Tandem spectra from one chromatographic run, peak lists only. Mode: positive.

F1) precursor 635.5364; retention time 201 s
635.5369 (999), 59.0627 (107), 355.2126 (75), 618.4211 (23), 575.3957 (17), 618.3228 (17), 553.2530 (13), 337.1926 (12), 577.4770 (11), 575.4200 (10)

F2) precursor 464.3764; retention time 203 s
464.3764 (999), 74.0974 (507), 446.3699 (111), 341.0384 (60), 207.0366 (45), 429.0782 (42), 341.0162 (38), 223.0682 (37), 429.3867 (34), 223.1685 (30)

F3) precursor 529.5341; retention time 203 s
256.2630 (999), 529.5356 (717), 417.1685 (54), 113.0991 (53), 469.2956 (26), 361.0958 (25), 409.4091 (24), 139.1209 (23), 335.1744 (22), 511.1970 (22)

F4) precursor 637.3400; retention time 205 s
581.2629 (999), 628.9588 (637), 353.1843 (389), 601.4373 (286), 59.0624 (230), 353.1985 (200), 337.0279 (198), 393.0878 (190), 177.1070 (182), 133.0850 (165)

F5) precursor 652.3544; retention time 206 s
652.3544 (999), 88.1131 (91), 635.3680 (19), 261.1158 (10), 262.1158 (10), 596.3112 (9), 592.3868 (9), 635.4743 (8), 635.5233 (8), 635.5490 (8)

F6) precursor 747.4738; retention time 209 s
618.3199 (999), 506.1938 (560), 562.2633 (321), 674.3864 (290), 730.4513 (266), 438.1952 (127), 177.0899 (123), 674.4120 (100), 276.1007 (97), 562.2321 (88)

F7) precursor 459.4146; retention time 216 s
459.4146 (999), 301.1414 (327), 59.0624 (233), 88.1130 (86), 442.3548 (65), 442.3003 (58), 442.3232 (58), 441.3575 (43), 424.3995 (43), 441.3886 (29)

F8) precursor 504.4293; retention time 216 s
428.3652 (999), 446.3751 (465), 504.4304 (460), 165.0928 (60), 469.3533 (41), 205.1189 (33), 391.2856 (32), 59.0623 (27)

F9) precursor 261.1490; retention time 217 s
98.9772 (999), 141.0068 (700), 160.0298 (653), 99.9772 (541), 158.9983 (434), 200.0560 (417), 201.0617 (383), 140.0030 (378), 160.0126 (249), 147.1195 (238)

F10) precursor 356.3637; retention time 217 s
59.0619 (999), 339.3245 (693), 298.3102 (452), 339.2093 (193), 249.1851 (189), 161.0963 (152), 88.1113 (84), 339.1768 (83), 338.2469 (82), 321.3136 (80)

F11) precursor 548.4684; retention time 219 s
548.4660 (999), 531.4343 (731), 531.2791 (639), 279.2302 (321), 251.1980 (278), 513.4386 (151), 489.2611 (128), 513.4100 (104), 119.0865 (97), 317.1008 (94)

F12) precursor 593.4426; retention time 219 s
576.4753 (999), 533.3588 (777), 558.4474 (718), 280.2397 (704), 279.2392 (612), 575.4623 (496), 279.2236 (321), 404.3672 (312), 558.4681 (293), 576.5197 (248)

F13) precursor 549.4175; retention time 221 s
549.4178 (999), 540.9044 (222), 489.2536 (145), 532.4419 (112), 532.2798 (57), 133.0857 (48), 317.1055 (42), 177.1116 (28), 89.0606 (27), 406.2517 (21)

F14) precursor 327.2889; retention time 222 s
98.9847 (999), 250.9983 (686), 174.9875 (616), 309.2743 (589), 233.0379 (565), 152.0610 (313), 153.0700 (271), 286.1733 (236), 215.0247 (219), 310.2293 (158)

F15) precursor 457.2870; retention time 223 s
457.2871 (999), 401.2254 (833), 397.2930 (639), 337.2432 (334), 345.1628 (239), 416.2679 (130), 289.0996 (100), 440.3956 (92), 422.3765 (70), 323.2278 (68)

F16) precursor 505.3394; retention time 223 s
496.8748 (999), 505.3382 (663), 133.0849 (222), 362.2229 (151), 497.3804 (107), 89.0616 (105), 177.1113 (103), 59.0612 (97), 488.3554 (81), 488.3024 (72)

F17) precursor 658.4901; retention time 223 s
658.4891 (999), 177.0927 (219), 598.4232 (204), 598.2944 (52), 459.2552 (32), 617.4409 (29), 133.0673 (25), 555.2958 (22), 133.0852 (20), 459.2676 (20)

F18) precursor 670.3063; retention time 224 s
653.2860 (999), 670.3045 (409), 597.2252 (325), 653.3577 (116), 541.1627 (96), 329.0974 (71), 597.2832 (46), 653.5413 (43), 653.3973 (38), 353.1863 (32)

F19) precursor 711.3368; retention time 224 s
711.3384 (999), 59.0627 (174), 651.3661 (138), 609.1254 (99), 667.4382 (78), 321.2387 (75), 651.3436 (64), 433.3597 (56), 694.5735 (53), 591.3100 (49)

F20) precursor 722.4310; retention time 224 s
722.4323 (999), 705.2361 (72), 413.2753 (60), 88.1116 (47), 705.4623 (43), 705.4885 (38), 453.0988 (35), 649.1707 (33), 607.5677 (27), 413.2575 (21)

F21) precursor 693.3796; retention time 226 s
414.2715 (999), 415.2705 (852), 413.2680 (485), 301.1413 (303), 302.1429 (303), 303.1394 (82), 649.4257 (49), 303.1526 (46), 59.0659 (39), 633.4472 (34)

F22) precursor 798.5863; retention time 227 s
391.2853 (999), 798.5883 (191), 149.0231 (158), 279.1616 (75), 167.0345 (54), 408.3126 (48), 261.1493 (28)

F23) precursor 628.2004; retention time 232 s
371.1027 (999), 355.0706 (851), 628.1973 (840), 445.1211 (257), 223.0627 (229), 266.9993 (163), 341.0166 (158), 429.0888 (154), 281.0509 (153), 297.0818 (84)

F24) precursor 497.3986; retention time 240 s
497.3964 (999), 59.0627 (121), 415.2721 (52), 377.1278 (49), 480.4096 (37), 462.3982 (22), 184.0728 (18), 437.3018 (17), 414.2788 (11), 413.2710 (11)

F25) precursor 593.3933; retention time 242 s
593.4003 (999), 576.4647 (222), 558.4584 (110), 575.4820 (74), 540.4631 (61), 59.0611 (58), 533.3019 (54), 279.2294 (45), 540.4325 (32), 429.2513 (27)

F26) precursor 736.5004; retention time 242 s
736.5062 (999), 413.2662 (128), 184.0668 (116), 676.3963 (55), 413.2500 (40), 676.3812 (33), 458.3482 (30), 676.3596 (22), 59.0624 (17), 719.5247 (11)

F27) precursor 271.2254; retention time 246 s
128.0677 (999), 169.9739 (848), 187.1405 (744), 253.2186 (592), 235.1688 (570), 227.1945 (560), 222.9173 (555), 185.0963 (506), 131.0856 (426), 127.0874 (419)

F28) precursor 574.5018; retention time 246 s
557.4713 (999), 437.4364 (675), 279.1576 (625), 465.4308 (428), 574.4982 (385), 539.4619 (343), 149.0230 (334), 419.4241 (210), 205.0877 (200), 401.4198 (124)

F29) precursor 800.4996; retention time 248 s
800.4944 (999), 392.2880 (291), 391.2865 (157), 393.2928 (135), 149.0244 (61), 279.1584 (34), 167.0332 (32), 280.1621 (29), 59.0619 (25), 409.3438 (23)

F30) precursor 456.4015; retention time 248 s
439.3771 (999), 281.2473 (960), 415.2723 (839), 456.4064 (599), 299.2572 (352), 263.2416 (170), 407.3561 (157), 421.3739 (157), 245.2268 (154), 396.2869 (114)

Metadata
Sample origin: Homo sapiens
Study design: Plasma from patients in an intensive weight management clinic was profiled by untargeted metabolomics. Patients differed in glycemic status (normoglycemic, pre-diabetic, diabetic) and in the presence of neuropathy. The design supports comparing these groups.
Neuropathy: no neuropathy
Material: plasma
Clinical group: Pre-diabetic
Method: reversed-phase LC-MS QTOF positive mode
Data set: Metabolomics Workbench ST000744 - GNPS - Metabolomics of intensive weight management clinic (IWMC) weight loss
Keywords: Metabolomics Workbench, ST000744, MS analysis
